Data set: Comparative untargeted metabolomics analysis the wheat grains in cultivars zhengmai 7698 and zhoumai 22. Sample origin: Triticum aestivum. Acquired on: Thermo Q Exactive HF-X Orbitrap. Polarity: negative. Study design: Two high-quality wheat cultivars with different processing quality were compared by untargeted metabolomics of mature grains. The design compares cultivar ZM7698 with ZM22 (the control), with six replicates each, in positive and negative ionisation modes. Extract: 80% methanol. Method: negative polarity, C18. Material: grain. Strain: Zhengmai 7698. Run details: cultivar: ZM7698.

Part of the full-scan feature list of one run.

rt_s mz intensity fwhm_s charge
355 298.9431 1.7e8 4 1
355 421.2812 2.9e7 6 1
357 375.2756 1.2e7 7 1
357 323.0136 1.0e7 33 -
357 112.9845 3.0e7 42 -
357 521.3340 1.4e7 8 1
357 137.0234 9.7e6 4 -
358 519.3179 3.0e7 12 1
360 308.9981 1.2e7 24 -
360 517.3022 1.1e7 20 1
360 561.3285 1.1e7 10 1
360 145.0861 1.0e7 4 -
360 665.3764 9.5e6 9 1
360 663.3608 9.1e6 10 1
360 355.0202 8.6e6 30 -
360 339.0078 8.6e6 36 -
362 547.3494 1.4e7 6 1
362 296.9971 9.4e6 29 -
362 373.0107 9.2e6 37 -
363 307.1189 1.5e7 5 1
363 264.9910 1.2e7 18 -
365 341.0041 1.1e7 39 -
367 325.2022 1.1e7 11 1
368 223.0974 1.1e7 4 -
369 112.9845 3.5e7 12 -
371 268.9836 1.3e7 4 -
374 327.2179 3.8e7 13 1
374 112.9845 3.5e7 5 -
374 179.0707 1.1e7 4 -
374 373.2598 2.3e7 12 1
374 215.1285 1.0e7 4 -
374 256.9853 9.0e6 6 -
376 405.2860 2.2e7 5 1
376 371.2441 1.1e7 8 -
377 503.3233 2.2e7 7 1
378 331.2492 3.5e7 4 1
378 403.2703 9.4e6 8 -
379 242.1761 1.4e7 4 1
380 501.3074 2.9e7 8 1
381 289.1060 1.7e7 4 1
